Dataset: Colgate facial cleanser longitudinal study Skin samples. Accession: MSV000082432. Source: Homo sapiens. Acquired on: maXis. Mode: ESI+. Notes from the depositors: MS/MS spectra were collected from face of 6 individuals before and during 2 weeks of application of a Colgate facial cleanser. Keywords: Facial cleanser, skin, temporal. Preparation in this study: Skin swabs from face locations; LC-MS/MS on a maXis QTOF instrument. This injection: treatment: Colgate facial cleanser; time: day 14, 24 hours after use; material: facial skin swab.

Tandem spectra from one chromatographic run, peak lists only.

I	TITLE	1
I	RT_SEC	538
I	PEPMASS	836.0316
M/Z|Abund %
115.0720|42
125.0973|47
175.1339|41
233.1712|65
283.2599|61
543.9731|43
563.9585|44
675.9700|45
807.9872|100
833.5679|46
//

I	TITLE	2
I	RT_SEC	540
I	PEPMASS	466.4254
M/Z|Abund %
167.1133|3
184.1755|5
212.2030|3
226.2203|100
227.2204|8
230.2154|6
240.2320|13
241.2295|3
244.2298|35
245.2284|11
//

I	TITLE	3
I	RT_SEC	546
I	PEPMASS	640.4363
M/Z|Abund %
115.1126|10
173.1521|15
175.1303|3
214.1505|4
231.1960|5
243.1743|4
272.1976|4
637.9617|7
638.4706|5
640.4452|100
//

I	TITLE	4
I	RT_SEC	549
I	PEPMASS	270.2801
M/Z|Abund %
151.1156|61
165.0870|100
233.1575|52
242.0608|66
253.2170|58
254.2072|39
//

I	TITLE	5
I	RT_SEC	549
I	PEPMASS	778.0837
M/Z|Abund %
101.0958|13
117.0935|24
226.9181|14
283.2671|17
295.2621|31
317.9442|13
663.4572|24
693.9926|100
737.0601|14
778.0919|59
//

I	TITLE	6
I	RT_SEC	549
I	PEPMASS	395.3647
M/Z|Abund %
160.1252|63
161.1289|54
165.1283|51
175.1519|92
241.1928|100
275.2799|81
311.2363|51
352.2722|51
376.2709|67
393.2695|77
//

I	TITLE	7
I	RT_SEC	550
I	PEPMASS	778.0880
M/Z|Abund %
117.0865|12
233.1720|15
281.2501|15
283.2768|16
323.3009|17
663.4598|12
693.9941|100
694.9886|19
736.0393|27
778.0906|31
//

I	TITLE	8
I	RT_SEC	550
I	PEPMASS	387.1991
M/Z|Abund %
172.9222|10
183.1509|4
201.1727|28
217.1320|33
221.1870|21
229.0894|10
329.2755|23
329.3239|10
341.1806|19
387.2013|100
//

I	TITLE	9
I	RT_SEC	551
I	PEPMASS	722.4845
M/Z|Abund %
327.0745|19
383.1406|31
439.2073|30
440.2083|16
495.2678|33
496.2681|20
551.3296|43
607.3924|39
663.4538|100
664.4539|48
//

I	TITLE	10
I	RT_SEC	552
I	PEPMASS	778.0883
M/Z|Abund %
219.1077|17
220.9642|14
272.9911|17
297.9332|18
317.9320|20
561.9698|32
663.4438|21
693.9940|100
736.0502|24
778.0928|34
//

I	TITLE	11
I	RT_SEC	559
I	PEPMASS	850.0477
M/Z|Abund %
117.0901|8
118.0947|5
175.1321|12
233.1723|10
291.2126|5
563.9460|4
675.9715|20
807.9866|100
808.9940|19
809.9838|5
//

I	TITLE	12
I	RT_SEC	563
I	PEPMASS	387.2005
M/Z|Abund %
174.9879|35
199.1474|19
223.0901|19
229.1882|14
261.2587|6
304.9948|19
342.2036|17
385.2705|17
385.3306|37
387.1997|100
//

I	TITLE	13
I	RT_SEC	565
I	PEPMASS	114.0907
M/Z|Abund %
97.7598|3
114.0900|100
//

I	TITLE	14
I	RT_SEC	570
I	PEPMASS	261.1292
M/Z|Abund %
197.1678|100
259.1067|45
//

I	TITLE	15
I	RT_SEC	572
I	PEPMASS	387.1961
M/Z|Abund %
98.9819|21
122.0915|11
165.0494|3
183.0975|10
233.1528|16
282.2489|8
327.0091|8
385.2788|22
387.1974|100
//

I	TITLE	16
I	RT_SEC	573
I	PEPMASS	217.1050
M/Z|Abund %
135.0792|23
159.9739|28
176.9556|27
198.1285|5
217.1040|100
//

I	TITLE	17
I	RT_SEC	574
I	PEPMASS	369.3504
M/Z|Abund %
81.0700|10
95.0854|13
109.0785|11
109.0973|9
110.1071|12
121.0988|10
127.0748|10
147.1148|13
287.2655|12
369.3471|100
//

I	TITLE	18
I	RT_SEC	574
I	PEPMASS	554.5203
M/Z|Abund %
108.0886|12
252.2692|27
264.2686|100
265.2763|22
283.2621|40
341.9343|10
518.4957|35
519.4976|11
536.5062|49
537.5096|25
//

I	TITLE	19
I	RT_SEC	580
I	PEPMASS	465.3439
M/Z|Abund %
113.1253|62
124.0885|100
171.1382|44
173.1585|44
195.1400|57
221.1355|68
237.1949|65
240.1609|59
283.1684|47
429.1035|56
//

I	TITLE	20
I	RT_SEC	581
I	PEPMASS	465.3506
M/Z|Abund %
130.0853|55
171.1302|100
177.1122|67
190.1260|47
195.1271|66
300.0522|60
350.3782|44
379.3017|47
425.3260|55
463.3763|61
//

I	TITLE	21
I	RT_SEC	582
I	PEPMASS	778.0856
M/Z|Abund %
95.0873|11
101.0603|11
173.1538|22
291.2135|15
541.9622|19
561.9884|28
579.9881|11
693.9963|100
694.9990|26
736.0496|21
//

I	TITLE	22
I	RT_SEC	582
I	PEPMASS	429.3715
M/Z|Abund %
102.1233|6
135.1180|6
163.1133|11
165.0935|24
173.1402|8
189.1284|7
205.1236|19
261.1734|8
427.3327|9
429.3662|100
//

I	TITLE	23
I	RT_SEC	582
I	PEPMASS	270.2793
M/Z|Abund %
191.1740|10
210.0066|4
212.1983|4
251.1710|29
251.2112|5
252.1636|12
268.3176|7
270.2824|100
//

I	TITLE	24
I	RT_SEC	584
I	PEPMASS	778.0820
M/Z|Abund %
114.0874|17
227.9144|16
279.1342|20
281.2444|20
301.2117|16
349.2249|16
429.9730|23
693.9739|100
736.0228|34
778.0805|65
//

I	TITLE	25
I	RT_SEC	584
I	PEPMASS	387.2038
M/Z|Abund %
139.0749|53
252.9930|60
267.1896|51
284.2373|63
298.0767|49
309.1638|48
339.3428|54
340.3357|100
343.1914|44
385.2987|60
//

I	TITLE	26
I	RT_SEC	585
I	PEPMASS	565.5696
M/Z|Abund %
281.2891|18
282.2769|81
283.2847|13
299.3016|30
309.3232|19
310.3064|100
311.3046|22
327.3353|10
328.3420|26
562.3046|7
//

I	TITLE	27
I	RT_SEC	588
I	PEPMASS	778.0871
M/Z|Abund %
115.1130|28
117.0899|28
173.1522|45
231.1924|32
297.9310|19
561.9794|20
693.9913|100
694.9904|31
736.0481|70
778.0893|36
//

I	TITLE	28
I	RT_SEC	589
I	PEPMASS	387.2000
M/Z|Abund %
137.0237|26
175.1346|24
195.1456|38
218.1073|31
254.2070|45
278.2188|29
283.1496|31
384.1825|27
385.2533|100
385.2986|27
//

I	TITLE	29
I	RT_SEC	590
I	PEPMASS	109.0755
M/Z|Abund %
109.0746|100
109.1011|21
//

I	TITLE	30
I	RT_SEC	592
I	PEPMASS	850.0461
M/Z|Abund %
245.9328|4
250.9130|4
319.9376|7
523.9526|4
543.9608|7
675.9868|10
808.0045|100
809.0024|16
810.0104|5
850.0503|41
//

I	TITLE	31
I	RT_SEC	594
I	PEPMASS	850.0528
M/Z|Abund %
248.9236|8
299.9259|8
359.9472|8
543.9662|7
563.9604|8
675.9762|18
807.9999|100
809.0073|22
809.9882|9
850.0559|40
//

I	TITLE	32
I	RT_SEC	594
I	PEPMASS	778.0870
M/Z|Abund %
115.1110|41
173.1532|100
174.1535|14
231.1973|15
233.1718|13
272.1946|17
449.9488|13
694.0048|28
736.0334|16
778.0849|19
//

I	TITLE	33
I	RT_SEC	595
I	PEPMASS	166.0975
M/Z|Abund %
149.0711|16
149.0892|14
166.0984|100
//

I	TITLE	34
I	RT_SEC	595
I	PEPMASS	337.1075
M/Z|Abund %
169.0319|5
193.0860|7
195.2142|7
227.0877|8
240.2289|7
268.0624|10
335.2753|7
337.1077|100
//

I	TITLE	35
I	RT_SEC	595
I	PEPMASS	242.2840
M/Z|Abund %
115.0772|7
172.0746|2
184.8881|4
200.2000|2
242.2874|100
//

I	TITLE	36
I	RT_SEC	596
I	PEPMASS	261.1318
M/Z|Abund %
80.9488|6
161.0969|9
261.1315|100
//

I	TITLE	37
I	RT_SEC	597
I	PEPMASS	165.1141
M/Z|Abund %
107.0569|10
122.0670|11
124.0894|7
125.0800|10
147.0890|12
149.0823|11
150.0274|9
165.1114|100
//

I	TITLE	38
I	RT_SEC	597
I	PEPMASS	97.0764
M/Z|Abund %
78.1279|3
97.0749|100
//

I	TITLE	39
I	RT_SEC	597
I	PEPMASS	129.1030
M/Z|Abund %
87.0901|65
118.9670|88
129.1056|100
//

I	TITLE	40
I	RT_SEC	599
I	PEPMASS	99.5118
M/Z|Abund %
89.0010|69
92.9468|49
97.0059|100
//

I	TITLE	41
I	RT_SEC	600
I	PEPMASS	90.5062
M/Z|Abund %
77.9982|38
87.0014|100
88.0044|28
//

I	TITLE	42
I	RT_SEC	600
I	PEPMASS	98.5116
M/Z|Abund %
78.0000|11
87.0024|100
88.0038|33
89.9656|8
90.0067|9
90.9455|14
//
